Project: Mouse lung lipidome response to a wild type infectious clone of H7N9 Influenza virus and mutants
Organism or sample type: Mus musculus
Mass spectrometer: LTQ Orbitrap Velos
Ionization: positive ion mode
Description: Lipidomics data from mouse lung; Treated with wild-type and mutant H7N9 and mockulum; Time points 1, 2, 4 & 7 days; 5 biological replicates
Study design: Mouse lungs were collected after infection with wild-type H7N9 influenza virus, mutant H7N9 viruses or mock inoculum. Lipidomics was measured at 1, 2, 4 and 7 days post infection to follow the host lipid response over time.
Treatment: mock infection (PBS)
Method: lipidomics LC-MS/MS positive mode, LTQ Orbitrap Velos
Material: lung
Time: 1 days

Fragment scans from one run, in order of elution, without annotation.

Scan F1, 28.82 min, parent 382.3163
101.0734 1.2
103.0315 100.0
119.0862 1.6
175.0263 44.8
251.9898 1.7
268.2749 1.3
270.1645 1.4
294.1424 1.7
311.2870 1.6
319.3110 1.2
322.2134 4.5
323.3830 1.2
324.1789 1.6
326.2418 1.5
337.2476 25.0
338.3672 1.8
340.1161 1.5
346.3502 1.5
347.3059 1.5
350.3458 1.3
364.3014 19.1
365.2650 8.4

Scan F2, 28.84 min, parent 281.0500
105.1282 4.1
135.0799 5.6
137.0323 4.7
149.0711 8.5
163.1159 4.3
165.1252 4.3
167.1165 3.4
195.0455 3.3
205.1686 5.8
207.1027 7.0
209.2498 3.5
220.2816 4.6
221.0858 46.6
223.0343 13.7
226.1479 3.8
235.2069 11.1
239.0234 25.6
245.2514 29.7
246.1880 3.8
252.9887 3.9
263.2247 100.0
264.1983 13.0

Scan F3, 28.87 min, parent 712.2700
211.2637 12.0
292.0023 12.2
313.2284 12.6
373.1650 14.8
379.2687 15.0
411.2772 15.5
468.2758 12.6
571.5885 39.4
598.4347 14.5
600.8873 22.5
613.2606 15.1
614.5363 24.6
631.7009 29.0
649.5554 33.9
652.4684 15.0
653.3530 17.5
654.4696 28.3
656.4310 14.4
667.4994 29.2
682.1473 19.2
694.3909 100.0
695.4772 12.9

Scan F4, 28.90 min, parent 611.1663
149.0446 25.3
167.0553 5.8
221.0840 27.4
222.0849 15.5
239.0948 14.8
240.0956 7.3
266.9979 5.3
281.0502 14.1
282.0512 14.2
285.0093 34.2
286.0094 22.1
299.0615 20.4
300.0617 14.8
344.9759 5.3
345.9766 5.1
355.0693 72.0
356.0700 100.0
400.9826 7.2
401.9850 11.4
415.0329 5.8
416.0369 11.1
419.9961 6.6

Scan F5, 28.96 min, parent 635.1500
575.3777 49.7
579.4982 40.6
616.5597 69.2
617.5107 100.0
618.4833 47.4

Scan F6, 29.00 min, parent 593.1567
181.2276 10.3
194.9823 30.0
263.2175 9.1
337.3106 10.3
355.1984 30.5
371.2061 16.7
399.2473 20.1
453.1757 11.0
495.3578 9.1
499.3780 9.7
506.2495 9.5
519.3797 20.4
533.2917 21.6
535.3958 13.8
547.5031 32.2
548.5178 29.8
557.5166 13.2
574.7330 34.2
575.5739 100.0
576.3466 9.6
577.1600 9.6
585.2125 37.2

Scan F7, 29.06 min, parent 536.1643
147.0656 3.9
149.0447 58.7
167.0552 11.2
221.0840 12.2
223.0632 11.4
225.0423 3.4
239.0941 4.6
281.0510 83.5
283.0292 2.2
297.0807 1.7
299.0616 100.0
326.9650 7.2
341.0176 11.2
344.9761 23.1
355.0695 2.9
359.0279 13.9
395.3530 1.0
415.0363 49.4
503.1066 2.0

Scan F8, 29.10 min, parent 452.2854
123.0778 1.8
151.0474 14.6
181.1632 1.6
237.2350 2.5
279.3173 2.4
293.2169 3.1
312.2881 2.1
322.2271 4.4
339.7058 1.9
353.3615 2.0
371.2604 3.2
389.1638 12.8
392.1636 2.9
393.9828 8.9
394.7015 1.7
396.3295 2.7
407.2455 100.0
408.2865 4.9
416.4519 3.9
422.1642 2.4
434.4608 31.4
435.4639 14.9

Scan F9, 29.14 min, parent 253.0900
100.0511 3.4
109.0863 4.7
141.1436 3.4
151.0244 5.3
153.1313 4.5
165.1124 4.4
169.0249 17.8
175.0395 7.6
177.0400 4.9
179.2330 3.6
191.1906 2.6
193.1141 25.2
194.9266 62.7
196.0442 5.6
197.0642 5.1
207.2345 15.9
210.9673 72.5
217.1649 9.8
218.0220 2.9
225.1024 10.5
235.1081 100.0
236.0717 9.8

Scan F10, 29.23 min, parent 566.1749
223.1038 15.6
281.0891 15.6
297.1343 16.8
298.9765 19.4
302.3275 4.9
371.1851 5.9
372.1379 16.3
461.1581 7.5
468.4184 11.2
476.5204 4.3
479.3120 4.5
485.5356 5.4
491.4658 4.4
493.2999 3.3
503.3110 19.2
505.6181 4.6
507.6865 5.2
508.4216 5.1
521.1631 100.0
547.8699 21.6
548.5930 24.8
549.3375 6.8

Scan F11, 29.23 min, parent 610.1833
147.0658 1.1
149.0448 16.3
167.0550 3.5
221.0840 28.8
225.0422 2.8
239.0947 13.0
266.9985 4.7
268.9786 1.4
281.0510 14.2
285.0096 30.0
299.0617 18.6
326.9657 1.6
339.0361 1.0
344.9767 4.8
355.0698 100.0
400.9842 12.1
415.0372 9.8
418.9952 7.4
425.3291 1.1
489.0583 1.3

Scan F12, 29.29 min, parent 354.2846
103.0721 100.0
163.1655 1.1
175.0887 69.1
266.9915 9.4
291.0529 1.8
294.2021 2.4
295.2183 1.7
296.2172 1.4
297.1140 3.3
309.1500 5.9
313.0905 1.1
336.3462 10.0
337.2279 33.1

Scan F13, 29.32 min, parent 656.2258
206.9827 8.4
223.0073 25.8
267.0494 1.2
281.0528 2.6
297.1173 4.5
355.0897 37.3
370.1915 1.8
371.0704 100.0
371.6727 5.7
389.0529 3.8
429.0681 3.5
445.1346 41.0
577.1535 1.4
592.0764 1.3
593.1561 17.3
593.7752 1.3
638.5300 1.1

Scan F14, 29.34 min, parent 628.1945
223.0905 7.6
269.3249 6.2
311.2649 2.4
341.2682 100.0
342.2859 38.1
343.1826 2.8
355.1169 4.9
371.1154 26.9
372.0013 3.9
389.3554 3.4
445.2260 5.5
505.2199 2.9
546.4661 3.6
564.6478 2.4
565.4473 7.3
570.4817 2.6
583.5276 5.6
591.6851 2.6
593.1675 14.0
609.8600 4.4
610.5524 12.6
611.4907 12.0

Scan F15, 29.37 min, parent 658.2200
207.0092 8.1
222.9767 29.1
223.9414 9.1
225.0424 13.5
297.0671 5.3
299.1340 5.0
355.0257 18.1
356.0564 13.9
357.0288 31.9
371.0803 59.3
372.0720 41.2
373.0292 100.0
391.1443 6.2
392.3193 4.1
445.1314 9.1
446.1701 14.2
447.1010 39.5
579.0432 5.6
594.4491 7.9
595.1619 38.9
640.5891 5.8
641.5468 6.2

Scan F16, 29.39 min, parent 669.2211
311.3546 12.5
367.2809 12.0
467.2720 17.5
483.4607 21.4
484.4690 39.2
521.3662 15.5
545.3781 12.2
570.7198 13.5
571.4957 100.0
587.3890 30.4
588.5848 12.4
606.7480 15.6
607.7490 23.4
609.6895 21.8
611.4076 26.8
612.6825 12.7
613.4435 38.1
623.5607 22.9
624.4975 17.0
650.7612 14.1
651.5400 69.7
652.4776 23.9

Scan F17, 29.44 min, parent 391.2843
71.0962 18.0
113.0867 48.2
127.0513 1.0
141.0974 14.5
148.9580 96.2
166.9692 17.1
233.0470 27.3
247.1169 4.4
251.1229 2.9
259.3237 1.3
260.9917 49.5
263.2273 1.0
275.1883 1.8
278.1203 2.0
279.1235 100.0
279.8458 2.7
289.1423 12.0
307.2680 1.2
346.1829 1.6
355.3016 1.2
373.3070 6.0
374.3186 1.1

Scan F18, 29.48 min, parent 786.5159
184.0137 34.4
313.3818 2.4
428.3129 2.0
482.1291 2.3
576.8704 1.7
579.6450 2.7
600.6077 2.3
601.5723 100.0
627.5902 2.8
645.5834 10.6
688.4706 3.6
699.6078 1.8
723.4998 3.8
726.8314 3.2
727.6335 3.2
728.5377 3.7
730.5253 2.1
731.5422 1.8
768.6033 15.9
769.7321 3.1
774.1075 2.3
777.1094 2.3

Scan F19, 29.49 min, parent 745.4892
95.0433 6.2
116.9304 7.4
150.0582 7.7
184.0728 100.0
185.0764 12.0
219.1733 37.9
273.0468 6.6
324.1089 6.4
367.7116 6.6
398.8061 7.0
437.1001 7.6
438.3361 7.5
461.2037 11.8
523.3789 5.9
705.5499 7.3
722.5474 6.4

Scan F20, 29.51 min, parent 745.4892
184.0361 5.6
185.0737 2.0
203.1267 6.2
219.0936 100.0
504.1649 2.2
560.4642 2.9
602.4984 3.3
604.6265 4.1
616.5106 2.0
647.4427 3.5
672.4274 13.3
673.0446 2.0
682.4583 2.4
685.5967 4.1
686.6229 3.5
687.7250 2.7
689.4874 4.0
700.4415 3.0
715.2412 2.8
726.4346 3.1
727.4443 7.9
728.4833 52.1

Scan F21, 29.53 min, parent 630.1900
223.1335 17.1
325.3858 10.2
341.3260 21.5
342.3015 23.4
345.3256 38.7
371.1714 12.8
373.0992 17.1
420.4599 15.5
500.4438 10.4
513.4443 12.7
548.7232 9.9
567.4413 33.0
571.4786 13.3
572.4963 10.6
573.4304 16.0
574.4444 13.1
584.4913 10.6
585.3645 11.7
587.4473 10.3
611.5719 38.0
612.6278 100.0
613.5976 17.9

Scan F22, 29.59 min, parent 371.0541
111.0854 2.4
128.9861 12.3
147.0162 8.4
160.9650 2.5
194.9854 20.7
203.0097 2.7
237.1180 2.2
241.1317 16.7
259.1532 42.3
268.2916 2.4
269.0068 3.4
294.9652 13.3
311.2057 12.0
312.2785 2.5
325.2660 2.8
326.1893 5.3
328.9904 100.0
329.8881 2.2
352.2561 2.4
353.1138 24.7
354.0822 2.6
355.0650 51.6

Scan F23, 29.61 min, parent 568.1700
223.0435 8.8
261.2349 5.7
283.1652 9.9
299.2501 5.6
301.0178 6.6
343.2627 6.0
427.3609 9.3
462.3202 8.2
463.2416 25.8
477.4807 7.1
481.2636 6.7
483.2990 5.9
487.4348 16.2
492.1771 7.4
505.4712 55.5
508.4849 22.1
510.3161 13.2
522.4350 16.1
523.3177 100.0
549.8701 18.2
550.5479 46.7
551.6610 24.1

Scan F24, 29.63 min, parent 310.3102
113.1147 7.5
123.0797 7.3
139.1765 6.3
165.1158 6.3
170.1129 6.0
208.1720 5.7
222.2698 10.9
240.1422 5.8
246.1799 5.0
250.1492 20.4
251.0563 8.4
252.2473 16.2
253.1421 9.4
265.0545 35.5
266.1519 5.4
267.1775 4.9
268.2239 9.5
269.0375 14.3
274.1544 8.4
275.2870 25.2
292.1387 100.0
293.3004 69.4

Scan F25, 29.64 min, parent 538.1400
149.0448 82.8
151.0419 21.0
167.0551 21.0
184.0726 8.9
221.0837 10.5
223.0655 9.7
281.0509 67.5
282.0517 30.4
283.0480 81.4
299.0613 80.8
300.0623 42.8
301.0588 100.0
328.9615 8.3
343.0156 17.8
344.9760 14.6
346.9744 27.5
361.0263 16.5
415.0367 11.4
416.0358 11.4
417.0345 87.3
419.8524 14.6
478.8656 13.0

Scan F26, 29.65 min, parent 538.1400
281.0453 7.6
281.9870 3.5
282.9686 10.9
408.4371 1.2
459.2955 1.2
475.3547 4.2
493.3930 6.8
504.0772 1.6
505.1011 29.6
521.0578 100.0
521.7308 4.5

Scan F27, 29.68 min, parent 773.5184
184.1450 18.8
185.0536 10.1
219.1620 24.8
409.3212 11.3
434.3287 6.8
481.2697 7.0
588.6841 9.5
617.7089 8.3
630.6982 9.4
632.6482 24.8
675.6710 24.1
687.7053 10.0
710.5981 9.4
713.2805 9.0
714.5533 12.3
715.5997 9.6
728.6556 11.8
729.5167 8.6
737.7637 13.4
754.7057 8.4
755.7020 100.0
756.7686 27.3

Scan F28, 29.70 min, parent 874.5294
575.6813 4.5
590.2855 5.1
602.4670 6.3
630.3176 4.5
658.5585 9.0
686.4980 7.1
688.9594 4.1
689.7732 100.0
714.4550 6.1
716.5383 5.0
744.5176 5.3
760.8737 4.2
772.5682 7.4
773.4619 50.6
786.6561 18.6
787.6626 22.8
814.5549 4.0
815.8329 7.7
816.7192 4.8
839.2313 7.6
842.4449 4.7
856.5817 29.2

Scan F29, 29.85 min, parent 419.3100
127.1035 57.4
149.0365 13.5
195.0918 3.0
223.1325 3.2
265.3345 8.7
275.0978 100.0
276.0782 3.0
279.2233 4.4
293.1962 40.7
349.2380 3.4
356.2230 8.4
359.2646 5.7
360.4316 4.0
361.2364 7.6
363.2334 3.5
374.2862 10.9
375.3936 5.4
377.0475 5.6
383.2289 2.8
401.3379 34.4
402.3705 3.4
403.2576 4.3

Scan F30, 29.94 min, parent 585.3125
194.9142 100.0
295.1071 6.8
301.0514 8.4
341.2344 7.1
351.2418 5.9
374.0858 10.1
403.3273 6.1
443.3822 5.8
455.3809 12.5
497.2466 6.4
504.3307 12.2
511.2657 5.8
522.2778 27.8
525.1118 15.5
527.1174 19.7
539.8759 11.4
540.4860 25.2
541.4655 8.9
549.4092 10.2
567.3826 55.5
568.3861 19.1
576.3440 10.5

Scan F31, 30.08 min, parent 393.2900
113.0868 36.3
114.0676 24.6
115.1000 5.9
123.1335 3.3
148.9381 71.6
149.9896 64.5
150.9828 38.3
155.0448 10.9
166.9451 12.1
167.9858 14.1
168.9812 13.0
261.0263 9.0
261.9999 18.3
263.0762 21.1
279.1631 17.8
280.1226 65.2
281.1265 100.0
281.8424 3.5
330.1083 3.8
333.2995 3.8
348.2804 4.5
375.4010 25.8

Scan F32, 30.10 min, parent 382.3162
103.0220 100.0
175.0555 48.8
194.1471 2.7
196.8957 1.6
223.1932 1.7
282.2654 1.6
284.8090 1.8
293.0825 1.6
308.2191 1.9
319.2383 5.6
321.2225 1.7
322.1560 8.1
323.2157 42.0
324.3499 5.3
325.1352 4.0
327.0862 1.7
337.3282 28.2
339.0250 2.8
341.2763 20.6
346.7673 1.8
364.2383 37.5
365.2189 12.7

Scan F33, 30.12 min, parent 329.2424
99.0254 1.8
174.9986 8.2
177.0059 5.1
183.0241 3.8
187.1750 3.8
195.0841 3.1
197.1134 2.9
203.0764 2.4
209.1125 1.8
250.9352 40.4
252.9663 100.0
254.0060 4.0
255.2510 8.9
266.3135 2.2
268.2560 12.4
269.0955 8.3
283.2151 2.5
284.2042 9.5
293.1954 2.5
294.1565 2.7
311.0553 25.3
312.0542 8.2

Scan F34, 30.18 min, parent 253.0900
109.0923 3.6
111.1330 4.6
123.1305 4.7
137.1041 3.2
139.0838 4.3
151.1704 3.5
153.0142 2.8
155.1584 2.4
165.1635 3.1
169.0600 5.4
175.1126 5.2
179.0969 2.1
193.0973 9.5
194.9722 39.2
197.1449 6.8
209.2089 4.5
211.0168 85.6
212.1950 3.4
217.1678 21.9
225.1470 4.9
235.1663 100.0
236.1465 4.5

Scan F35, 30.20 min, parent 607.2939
216.9705 14.3
266.2573 1.1
267.3110 1.1
323.1990 17.2
413.2628 100.0
414.1852 2.4
547.5046 1.1
549.2423 1.4
551.4390 1.1
589.5985 2.3

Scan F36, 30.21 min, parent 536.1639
100.1126 1.8
147.0657 5.7
149.0448 58.8
167.0554 11.9
221.0841 12.7
223.0635 11.6
225.0431 3.1
239.0944 5.2
281.0512 83.8
283.0294 1.1
297.0805 1.5
299.0619 100.0
326.9660 7.2
341.0180 12.0
344.9763 23.7
355.0699 2.4
359.0285 18.3
415.0366 47.0
503.1076 2.1

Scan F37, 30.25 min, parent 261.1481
81.1135 4.7
107.1112 13.5
126.0619 6.1
133.0726 16.9
135.0375 4.7
141.1620 2.9
149.0676 12.2
161.0582 8.5
173.0097 3.0
177.2116 10.9
185.0852 2.8
187.0925 4.2
201.1172 9.8
202.1624 8.6
215.2525 4.2
216.0911 8.8
217.0054 10.5
218.9182 4.0
226.0970 4.4
234.1537 4.6
243.2730 100.0
244.1761 10.1

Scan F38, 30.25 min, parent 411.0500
104.9922 3.9
175.0154 3.7
217.0178 100.0
231.0782 6.2
327.0778 3.0
329.2426 37.3
355.2040 5.6
369.1258 2.3

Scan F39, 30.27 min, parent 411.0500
216.9803 100.0
231.1117 1.6
329.2143 21.2
355.2136 53.5
366.2261 1.2
369.2360 2.0
393.2525 10.4

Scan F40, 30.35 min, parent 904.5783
471.7417 5.1
506.2505 5.9
586.3779 6.2
599.2319 10.0
605.8259 8.3
619.1951 8.4
620.1749 15.2
719.6952 17.9
732.5323 7.7
738.5190 5.2
745.7815 6.8
800.5497 7.0
817.5574 100.0
818.5515 23.0
842.4661 7.5
845.5760 11.6
846.5436 11.3
856.5707 12.4
869.8376 5.5
870.8994 8.7
886.6478 31.1
887.6765 19.3

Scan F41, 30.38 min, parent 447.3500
85.1034 18.1
99.0468 10.5
141.0529 61.8
148.9465 4.8
211.1056 2.4
279.1718 4.1
289.0274 100.0
307.1251 28.7
335.1423 3.3
343.0691 2.9
365.1290 2.5
373.2412 2.9
384.3192 7.4
387.1773 8.3
388.2252 7.1
389.2384 4.4
401.2282 7.0
402.2654 44.6
403.2016 4.9
429.3052 24.7
430.2808 11.7
431.1075 59.7

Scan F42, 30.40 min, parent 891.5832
219.1301 37.9
496.3226 17.3
524.3937 28.5
607.2432 29.8
608.2628 19.4
706.7031 84.8
770.6617 16.1
786.6624 16.9
803.5160 23.5
804.4004 25.2
805.9401 13.0
809.4148 13.5
815.6516 16.1
828.6904 16.1
831.4546 35.6
832.9629 13.2
833.5653 23.6
845.7443 27.3
846.6144 17.3
861.6949 45.1
873.7655 100.0
874.7668 14.5

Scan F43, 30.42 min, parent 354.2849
103.0514 100.0
119.0848 1.0
175.1028 68.3
266.9615 6.8
291.3420 1.1
309.2245 7.6
318.3405 1.6
319.3151 1.1
336.4117 12.2
337.2250 27.6
338.0677 1.2

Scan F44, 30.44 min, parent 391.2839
113.0652 34.2
141.0697 1.2
148.9852 99.5
166.9435 20.5
233.1280 2.5
260.2710 3.7
261.0873 22.2
279.0950 100.0
279.7270 4.8
289.2023 2.4
373.3163 2.6

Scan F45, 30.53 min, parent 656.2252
206.9626 7.9
223.0477 25.1
267.0996 2.5
281.0977 2.9
297.1059 5.9
355.0850 32.3
371.1055 100.0
429.1206 2.6
431.1021 2.6
445.1137 34.4
471.4367 3.2
557.5248 2.5
575.4978 4.7
577.5229 2.4
593.0993 37.3
596.5256 2.9
598.4892 2.8
610.7137 2.5
611.4933 3.4
637.7137 4.8
638.5537 10.4
639.4789 5.1

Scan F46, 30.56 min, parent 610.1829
100.1121 1.6
147.0661 1.5
149.0448 14.6
167.0550 2.6
221.0840 29.3
225.0436 2.1
239.0947 12.9
266.9991 5.5
268.9785 1.8
281.0510 15.7
285.0095 29.4
299.0615 18.5
326.9667 1.2
344.9761 4.2
355.0695 100.0
359.0320 1.3
373.0817 1.1
400.9843 11.1
415.0367 8.7
418.9954 5.7
425.3260 1.4
489.0567 1.7

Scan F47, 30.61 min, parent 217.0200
91.0060 5.5
107.1028 5.3
111.0884 7.7
121.0889 4.1
122.0971 4.4
129.0317 3.7
142.9890 13.3
147.0634 8.3
155.0974 30.6
157.1103 100.0
157.9662 19.9
159.0634 4.1
161.0468 17.8
171.1978 2.5
172.1167 2.7
173.0435 74.6
175.0943 4.6
176.0373 50.8
185.1774 9.7
194.0304 6.0
199.0600 76.3
199.9047 11.7

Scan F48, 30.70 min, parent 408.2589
99.0725 5.2
101.1253 6.4
111.1012 12.5
115.1295 7.5
122.9952 16.3
131.0950 5.9
137.1425 5.5
157.1018 5.8
183.0766 7.4
247.1766 5.9
278.1417 26.9
295.1830 18.2
296.1854 27.1
327.2509 5.2
334.3410 10.3
337.0899 9.5
345.3391 20.5
348.2555 9.2
363.2519 100.0
367.4282 7.8
390.2793 81.3
391.3329 19.7

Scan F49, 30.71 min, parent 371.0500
111.0440 2.9
116.9679 15.2
118.9836 2.0
129.0546 2.9
159.0147 2.5
161.0303 1.4
192.8973 2.3
195.0357 100.0
252.9545 1.8
268.9495 7.8
295.0016 1.5
310.9967 9.8
329.0070 10.2
353.0435 3.9
371.0546 6.1

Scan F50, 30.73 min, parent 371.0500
101.1030 1.5
110.9767 4.4
128.9679 28.9
146.9606 25.3
194.9396 9.9
202.9984 1.2
237.0340 1.0
241.0573 30.9
259.1164 100.0
260.0141 1.8
269.0089 1.1
294.9536 4.8
311.1035 3.8
325.2963 1.3
328.9474 41.0
329.8211 1.4
352.3623 2.6
353.0929 11.5
354.4127 1.9
355.0399 10.7

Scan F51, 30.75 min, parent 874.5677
473.1055 3.0
508.4091 2.9
563.3472 4.0
590.1547 11.3
656.5580 2.9
689.6842 100.0
754.6296 3.4
772.7537 3.2
776.6482 5.8
786.5453 6.3
787.5597 25.3
788.6340 3.4
789.4935 3.8
811.6281 5.0
814.4618 5.5
815.4298 3.9
816.6584 4.2
824.7323 3.0
838.7091 3.0
844.4098 3.2
856.5566 30.8
857.7498 12.0

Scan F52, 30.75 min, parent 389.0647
91.0543 58.9
137.0600 37.6
149.0228 47.7
178.9559 17.7
206.9761 21.2
271.9333 18.9
296.3311 100.0
327.9945 18.3
333.1234 37.0
336.2346 16.5
339.1041 17.1
377.4229 18.9

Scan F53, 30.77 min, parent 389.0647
217.0437 7.6
245.1976 5.5
267.2249 9.5
269.1277 11.3
275.2722 4.8
282.3131 5.0
292.9064 4.5
294.2636 7.4
297.3125 4.9
308.2823 13.4
325.1685 15.9
326.2396 36.5
327.1948 5.8
329.1654 11.6
331.2306 13.2
333.2347 11.7
343.2872 16.9
344.1952 50.0
344.9873 5.9
368.9845 11.0
371.0717 100.0
372.2885 22.4

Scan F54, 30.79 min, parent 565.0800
195.0325 6.8
371.0122 100.0
389.2662 4.2
391.3446 5.2
392.2457 4.3
447.3501 4.6
477.1937 8.8
484.3688 4.2
489.2748 6.9
503.4345 11.2
504.4792 4.9
505.3052 15.6
506.6984 4.9
507.4356 6.0
509.3283 5.5
518.7135 6.7
519.4752 6.1
520.4985 13.8
546.5505 15.8
547.4882 44.7
548.3138 11.2
556.3566 4.7

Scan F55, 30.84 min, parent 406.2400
99.0796 9.1
123.1283 15.9
125.0211 9.9
127.0675 10.1
157.1308 17.4
169.0883 8.5
193.1585 9.9
219.1501 11.3
276.2207 61.3
293.1877 11.1
320.9515 9.6
325.1710 22.3
332.3062 13.7
342.2487 9.3
343.1758 46.9
346.1562 26.3
347.2946 14.1
361.2511 56.3
362.4227 8.9
370.1892 11.0
388.2885 100.0
389.3065 23.2

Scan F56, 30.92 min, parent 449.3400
141.1029 14.3
142.1353 9.8
285.0847 8.2
291.2236 11.7
339.3747 8.4
361.3571 19.4
362.4146 7.8
367.1305 7.4
373.0875 11.8
376.2111 7.6
386.3048 15.2
389.1913 31.5
390.2428 7.3
391.2105 24.2
393.1584 17.6
403.6869 41.2
404.3471 36.9
405.1359 9.7
413.2644 22.3
431.4469 100.0
432.2868 13.3
433.2023 30.8

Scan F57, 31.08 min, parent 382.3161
103.0559 100.0
170.1293 1.3
175.0106 63.1
222.1735 1.8
237.0549 1.3
269.1736 1.2
273.2725 1.2
296.9680 1.2
308.2926 2.9
319.3094 1.8
322.3137 2.9
323.2654 10.6
324.0946 3.6
325.2763 1.3
336.2971 1.8
337.1825 23.1
338.0013 1.3
340.1955 2.1
341.3821 1.2
347.2263 1.3
364.3246 18.8
365.2594 6.3

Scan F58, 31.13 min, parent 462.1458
109.0125 1.1
137.0496 1.2
155.0326 1.4
169.0700 1.8
288.9544 1.1
332.1751 2.8
341.2842 1.9
365.1779 2.6
381.2951 2.8
388.1838 2.9
399.2867 6.3
402.3471 2.2
406.2395 1.1
416.3908 1.7
417.2731 6.7
420.4265 1.6
426.5174 1.6
429.2014 1.4
443.3626 4.6
444.4783 19.9
445.1139 100.0
453.6669 1.8

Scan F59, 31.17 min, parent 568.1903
163.1104 2.0
184.0530 1.9
254.1238 1.1
296.9971 1.4
355.0607 2.3
371.0688 46.1
444.9555 2.7
463.2881 1.7
481.3422 2.3
503.1933 1.1
505.4927 8.7
508.4476 2.0
510.3511 2.4
519.1214 100.0
522.7505 1.4
523.4476 17.4
524.4719 1.5
533.0012 1.3
549.7508 3.4
550.4284 5.8
551.3649 3.7
552.1446 1.6

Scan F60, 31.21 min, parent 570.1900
297.2648 1.8
299.1664 1.7
311.3634 2.9
371.1097 14.6
372.2559 7.5
373.1067 22.6
385.3598 4.7
447.1555 2.6
465.2552 2.6
483.2910 3.6
489.5094 3.8
505.0913 2.5
507.4782 9.7
512.2906 5.3
519.1915 2.0
519.8252 2.4
521.1529 100.0
522.2457 4.0
524.8727 2.8
525.5360 10.0
552.3862 23.3
553.3931 15.5

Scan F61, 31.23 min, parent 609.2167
195.0150 19.0
267.3367 25.3
319.2770 20.6
325.3405 14.2
355.1531 22.3
369.9915 16.2
427.2157 16.1
435.3965 12.4
503.8537 19.4
511.7052 18.1
524.1789 12.1
527.3829 11.5
533.4282 25.8
545.5366 25.8
549.3894 49.3
551.3208 40.9
563.6595 66.2
564.5536 37.4
573.5709 14.4
590.6696 55.0
591.5504 100.0
592.4374 45.5

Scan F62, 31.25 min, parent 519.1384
97.0641 7.3
149.0448 84.4
167.0554 15.6
221.0836 19.3
223.0372 5.7
281.0512 88.5
299.0619 100.0
344.9766 32.3
359.0302 10.6
388.2960 5.6
388.3209 5.3
415.0402 12.1
471.1301 7.8
474.2890 11.6

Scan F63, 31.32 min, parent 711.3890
219.2155 4.4
327.1008 5.0
425.4471 4.6
455.3378 5.0
487.4531 4.9
526.6113 11.5
570.8171 4.7
585.4927 6.1
587.4253 4.4
591.7151 5.5
613.5997 12.4
624.3712 10.1
630.4706 7.6
635.5401 6.3
648.6127 13.3
651.5099 6.2
653.3391 100.0
655.3153 4.6
666.5189 9.7
675.4501 5.8
693.4778 39.5
694.5604 9.8
